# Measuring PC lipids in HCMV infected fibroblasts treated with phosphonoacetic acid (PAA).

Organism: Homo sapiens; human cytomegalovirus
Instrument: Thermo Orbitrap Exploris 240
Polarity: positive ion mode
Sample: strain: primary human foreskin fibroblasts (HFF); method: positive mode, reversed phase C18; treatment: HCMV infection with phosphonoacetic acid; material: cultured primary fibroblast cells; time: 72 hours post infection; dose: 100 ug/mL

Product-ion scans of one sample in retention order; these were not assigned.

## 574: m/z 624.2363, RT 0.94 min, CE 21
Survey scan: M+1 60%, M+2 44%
# Mass	RA
118.052	31
125.985	35
221.085	39
237.826	37
239.096	49
256.026	41
277.815	36
295.104	80
480.396	36
624.234	100

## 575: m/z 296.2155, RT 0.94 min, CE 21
# Mass	RA
81.044	5
90.977	22
125.107	22
131.994	5
155.022	5
202.078	34
207.185	33
296.216	100

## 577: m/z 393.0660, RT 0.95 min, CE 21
# Mass	RA
57.070	18
68.075	13
149.023	42
150.027	26
202.078	100
220.771	15
223.865	14
282.257	14
382.699	17

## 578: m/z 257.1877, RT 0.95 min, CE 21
# Mass	RA
102.933	10
128.144	10
172.983	11
202.078	56
203.085	20
226.910	11
257.188	100

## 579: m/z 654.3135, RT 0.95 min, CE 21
# Mass	RA
202.078	100
203.085	22
237.909	15
545.747	15
631.461	17

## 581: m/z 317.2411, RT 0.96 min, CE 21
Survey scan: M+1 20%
# Mass	RA
102.128	60
202.077	100
203.085	20
216.084	13
225.754	15
238.782	15
258.867	15

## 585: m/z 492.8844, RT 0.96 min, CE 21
# Mass	RA
54.937	6
93.072	7
102.128	100
112.057	6
158.964	15
184.213	7
202.077	50
203.082	7
220.934	7
230.274	8
239.224	8
361.872	8
453.018	7
473.508	7
492.884	12

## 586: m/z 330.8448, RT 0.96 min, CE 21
# Mass	RA
88.977	17
107.098	15
112.865	19
202.078	100
203.085	24
208.192	17

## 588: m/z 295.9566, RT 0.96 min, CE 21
# Mass	RA
90.977	40
109.846	13
125.107	44
125.983	14
135.128	14
135.824	13
202.078	68
207.185	100
295.958	19

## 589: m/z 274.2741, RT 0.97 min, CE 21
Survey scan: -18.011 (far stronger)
# Mass	RA
52.611	12
60.234	11
67.800	12
81.850	13
85.494	13
99.611	13
100.178	12
121.242	12
145.583	14
202.078	90
236.094	12
274.274	100

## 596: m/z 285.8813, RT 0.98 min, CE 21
# Mass	RA
156.855	15
168.866	15
198.141	14
202.078	100

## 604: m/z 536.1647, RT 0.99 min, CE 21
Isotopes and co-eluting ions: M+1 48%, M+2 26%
# Mass	RA
101.857	26
175.824	29
227.237	25
256.093	24
536.164	100

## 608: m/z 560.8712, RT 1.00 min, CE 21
# Mass	RA
62.995	54
203.068	49
362.930	56
370.227	56
424.896	100

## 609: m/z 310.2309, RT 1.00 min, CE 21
# Mass	RA
68.086	16
79.896	17
94.048	18
95.881	19
116.093	17
125.108	29
138.958	20
188.114	18
197.902	19
207.186	61
238.093	18
238.830	18
241.979	18
310.230	100

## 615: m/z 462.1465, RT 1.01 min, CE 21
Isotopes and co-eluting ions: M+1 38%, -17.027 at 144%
# Mass	RA
88.125	94
131.086	100
246.826	93
296.289	94
320.305	94
358.810	100

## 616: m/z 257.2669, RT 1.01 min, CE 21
# Mass	RA
63.912	8
171.840	8
187.956	8
257.267	100

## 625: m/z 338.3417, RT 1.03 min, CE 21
# Mass	RA
98.020	12
114.989	13
119.984	11
132.841	11
224.925	11
338.341	100

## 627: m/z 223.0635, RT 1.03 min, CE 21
# Mass	RA
55.919	16
70.937	19
113.143	13
130.155	15
149.023	39
203.086	100
223.064	91

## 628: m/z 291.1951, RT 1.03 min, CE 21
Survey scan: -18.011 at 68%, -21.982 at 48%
# Mass	RA
65.378	16
97.414	14
121.731	12
203.085	100
271.029	15
291.195	39

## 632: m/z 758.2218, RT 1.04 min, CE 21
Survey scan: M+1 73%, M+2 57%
# Mass	RA
105.069	3
149.045	8
167.055	5
203.085	18
221.085	5
225.043	5
239.094	3
281.051	13
299.062	29
334.891	3
341.018	8
355.070	17
359.028	15
415.035	20
429.089	11
503.107	11
614.764	3
758.221	100

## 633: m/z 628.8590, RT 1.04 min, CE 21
# Mass	RA
79.962	18
188.117	20
203.086	100
271.131	19
418.222	20
626.593	19

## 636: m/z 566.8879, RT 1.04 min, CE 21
# Mass	RA
87.080	80
172.966	85
298.774	70
316.185	75
380.214	75
496.339	100

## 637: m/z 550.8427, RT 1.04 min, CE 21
# Mass	RA
70.928	13
78.023	13
91.946	14
104.018	12
191.157	13
203.086	100
221.084	13
368.012	13
509.932	15

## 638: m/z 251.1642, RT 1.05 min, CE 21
# Mass	RA
64.083	16
70.079	15
193.875	17
223.075	24
227.228	13
251.165	100

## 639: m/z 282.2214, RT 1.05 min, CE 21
# Mass	RA
50.964	14
90.977	24
203.085	100
282.222	48

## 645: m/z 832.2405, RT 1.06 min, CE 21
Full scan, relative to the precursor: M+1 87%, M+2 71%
# Mass	RA
149.045	9
221.085	11
281.051	11
299.062	8
348.952	6
355.070	56
415.037	9
423.092	5
429.089	8
832.242	100

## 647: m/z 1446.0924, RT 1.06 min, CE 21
# Mass	RA
287.892	88
417.025	81
429.504	95
574.363	90
602.019	90
885.921	89
1087.472	86
1157.560	100

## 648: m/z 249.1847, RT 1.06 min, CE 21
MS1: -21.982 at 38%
# Mass	RA
55.022	16
211.813	18
249.183	100

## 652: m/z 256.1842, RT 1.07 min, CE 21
# Mass	RA
156.058	2
194.009	15
247.848	2
256.184	100

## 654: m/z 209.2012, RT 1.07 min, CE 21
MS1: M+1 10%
# Mass	RA
138.918	2
149.023	4
155.161	2
203.085	11
209.201	100

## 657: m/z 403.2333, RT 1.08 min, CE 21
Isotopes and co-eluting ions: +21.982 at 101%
# Mass	RA
65.210	90
103.183	84
105.184	100
108.739	100
115.549	83
117.671	96
142.096	97
155.660	94
218.721	91
273.311	88
301.705	86
386.610	89

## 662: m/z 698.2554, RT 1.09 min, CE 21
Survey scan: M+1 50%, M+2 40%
# Mass	RA
93.881	12
105.876	12
120.956	12
157.021	12
203.085	71
221.085	35
225.043	25
239.096	19
288.890	13
295.103	31
299.062	15
313.115	12
368.653	13
369.122	24
424.876	14
609.762	13
665.831	14
698.256	100

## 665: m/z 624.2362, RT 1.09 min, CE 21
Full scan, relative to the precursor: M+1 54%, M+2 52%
# Mass	RA
73.096	35
129.031	40
149.045	36
221.084	59
239.095	55
246.833	33
295.102	74
369.122	47
624.239	100

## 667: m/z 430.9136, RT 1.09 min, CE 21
# Mass	RA
50.263	21
51.858	20
55.484	22
59.106	21
98.984	36
140.294	23
144.525	20
158.964	100
194.606	23
416.536	20

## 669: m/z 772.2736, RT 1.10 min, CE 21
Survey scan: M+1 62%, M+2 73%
# Mass	RA
113.043	60
247.856	66
308.117	61
422.416	59
451.470	64
513.966	60
758.943	70
772.274	100

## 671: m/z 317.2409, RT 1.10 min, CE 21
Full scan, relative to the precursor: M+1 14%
# Mass	RA
99.010	26
101.966	28
102.128	100
145.013	35

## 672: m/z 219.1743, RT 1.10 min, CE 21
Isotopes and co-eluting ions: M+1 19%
# Mass	RA
63.978	4
125.974	5
219.174	100

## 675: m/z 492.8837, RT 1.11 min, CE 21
# Mass	RA
82.100	10
102.128	100
122.967	10
126.926	10
158.964	38
194.145	9
203.085	67
234.187	8
307.103	11

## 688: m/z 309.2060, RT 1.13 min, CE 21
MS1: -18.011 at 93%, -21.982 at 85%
# Mass	RA
130.871	15
203.086	100
240.977	15
241.842	15
309.205	41

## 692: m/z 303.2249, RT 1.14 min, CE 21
# Mass	RA
53.076	36
71.908	40
102.128	100
225.892	38

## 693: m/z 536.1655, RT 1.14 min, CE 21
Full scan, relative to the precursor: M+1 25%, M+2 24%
# Mass	RA
60.081	28
72.011	28
82.999	27
89.880	30
112.927	30
148.128	30
299.062	100
349.860	31
536.163	94

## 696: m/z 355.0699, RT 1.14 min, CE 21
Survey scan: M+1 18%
# Mass	RA
51.976	10
73.047	20
151.879	10
154.066	9
191.968	10
203.085	65
285.010	11
294.312	11
317.008	11
347.141	11
355.070	100

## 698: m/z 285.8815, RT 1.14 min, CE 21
# Mass	RA
79.889	90
145.112	100
173.148	99
190.856	90
233.161	86

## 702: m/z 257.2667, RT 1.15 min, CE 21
# Mass	RA
63.014	7
67.961	8
120.915	7
140.861	7
203.085	44
257.267	100

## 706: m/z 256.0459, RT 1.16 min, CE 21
# Mass	RA
110.881	6
125.006	7
144.188	9
194.009	54
202.078	36
256.046	100

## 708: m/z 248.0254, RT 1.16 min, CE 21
# Mass	RA
51.026	19
100.990	18
168.026	19
170.958	18
202.077	85
248.025	100

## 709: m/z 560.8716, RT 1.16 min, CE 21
# Mass	RA
64.984	17
70.007	17
97.881	18
190.849	17
202.078	100
288.921	28
416.873	21
510.458	22
518.815	19
521.369	19

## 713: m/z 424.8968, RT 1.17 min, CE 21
# Mass	RA
90.977	26
158.964	72
160.101	20
202.078	100
203.084	21
283.342	17
288.923	32
296.310	19
424.896	58

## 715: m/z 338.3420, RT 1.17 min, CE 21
# Mass	RA
54.947	11
71.024	13
82.920	12
166.118	11
202.078	79
203.085	23
234.905	12
290.010	12
338.341	100

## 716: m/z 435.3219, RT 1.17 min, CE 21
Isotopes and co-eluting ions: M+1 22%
# Mass	RA
59.997	14
162.123	16
183.019	14
202.078	100
203.083	20
362.883	18

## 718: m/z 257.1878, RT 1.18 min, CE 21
# Mass	RA
94.097	10
184.194	11
202.078	71
203.082	13
257.188	100

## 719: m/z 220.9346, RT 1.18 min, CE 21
# Mass	RA
53.013	20
57.075	21
61.069	19
90.977	74
122.022	23
123.910	21
202.078	100
220.935	25

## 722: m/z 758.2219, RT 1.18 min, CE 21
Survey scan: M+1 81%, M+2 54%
# Mass	RA
109.956	3
149.045	9
202.078	16
221.085	9
225.043	6
239.095	5
281.052	16
299.062	33
341.018	9
344.975	3
355.070	14
359.029	14
359.804	3
415.037	15
429.088	14
503.108	11
520.821	3
758.222	100

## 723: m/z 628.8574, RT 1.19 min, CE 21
# Mass	RA
202.078	100
206.046	15
227.025	14
254.109	16
262.881	17
401.962	18
607.526	17

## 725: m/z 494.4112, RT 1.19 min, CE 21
# Mass	RA
122.841	18
187.846	17
202.078	100
267.784	18
299.688	20
407.153	19
417.445	21

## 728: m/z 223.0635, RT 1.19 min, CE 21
# Mass	RA
51.921	16
67.960	14
149.023	22
202.078	88
223.063	100

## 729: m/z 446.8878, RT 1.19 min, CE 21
# Mass	RA
51.964	23
70.981	19
88.878	19
96.095	21
202.078	100
265.282	21
268.082	20

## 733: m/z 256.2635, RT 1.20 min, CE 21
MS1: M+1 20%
# Mass	RA
105.120	1
132.911	1
191.073	2
194.009	12
202.065	3
203.085	14
256.264	100

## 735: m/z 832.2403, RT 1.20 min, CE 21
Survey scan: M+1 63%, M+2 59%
# Mass	RA
144.079	5
149.045	10
221.085	6
239.095	11
274.851	5
281.051	6
299.062	21
301.012	6
355.070	54
397.728	5
411.319	5
415.036	9
418.867	5
832.240	100

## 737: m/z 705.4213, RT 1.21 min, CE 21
# Mass	RA
74.979	100
201.071	95
263.182	96
293.141	95
305.010	91
369.927	84
407.035	82
482.756	84
609.797	89

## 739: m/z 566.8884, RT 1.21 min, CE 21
# Mass	RA
64.017	93
76.424	91
78.672	100
84.496	90
94.193	94
106.252	87
145.977	92
190.135	94

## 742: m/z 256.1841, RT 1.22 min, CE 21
# Mass	RA
73.995	2
128.088	1
155.899	2
166.792	2
194.009	16
229.231	2
256.184	100

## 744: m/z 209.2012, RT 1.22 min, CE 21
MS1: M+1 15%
# Mass	RA
47.996	2
149.024	3
209.201	100

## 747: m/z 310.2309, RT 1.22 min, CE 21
# Mass	RA
60.070	11
123.853	12
203.085	100
207.186	40
268.312	12
297.320	11
310.231	62

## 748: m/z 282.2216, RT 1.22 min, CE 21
# Mass	RA
56.166	21
65.247	26
66.981	21
113.445	23
139.817	28
258.646	22
282.221	100

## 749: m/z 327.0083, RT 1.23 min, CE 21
# Mass	RA
141.944	10
167.126	11
170.789	11
200.175	11
203.085	100
262.229	10

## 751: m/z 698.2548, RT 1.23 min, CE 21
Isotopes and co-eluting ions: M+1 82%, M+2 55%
# Mass	RA
106.987	19
171.008	19
221.084	41
225.043	39
234.935	17
239.095	48
295.103	50
299.062	23
306.932	17
369.122	24
380.789	19
460.441	19
698.256	100

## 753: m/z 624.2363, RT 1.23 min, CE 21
# Mass	RA
67.015	33
107.120	27
183.019	29
221.085	60
239.095	31
249.780	32
484.125	32
549.432	30
555.064	35
624.236	100

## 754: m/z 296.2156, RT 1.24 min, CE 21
# Mass	RA
56.014	7
90.977	11
125.107	22
165.853	7
196.099	6
203.085	52
207.185	40
296.215	100

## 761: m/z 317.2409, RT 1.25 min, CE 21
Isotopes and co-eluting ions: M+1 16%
# Mass	RA
53.892	38
56.019	37
74.948	40
79.991	45
102.128	100
155.189	46
194.887	38

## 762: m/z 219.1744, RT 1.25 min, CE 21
# Mass	RA
65.962	5
121.888	5
146.815	6
177.090	5
219.174	100

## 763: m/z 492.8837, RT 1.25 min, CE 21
# Mass	RA
55.962	9
59.028	9
102.128	100
103.106	9
158.964	30
203.085	46
378.913	9
492.882	11

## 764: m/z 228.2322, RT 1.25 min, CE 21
# Mass	RA
60.059	7
84.882	6
102.957	7
203.085	40
228.232	100

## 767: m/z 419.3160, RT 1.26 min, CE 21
# Mass	RA
54.949	25
65.255	21
103.584	19
103.674	18
105.345	22
165.334	22
203.085	100
221.487	19
413.102	20
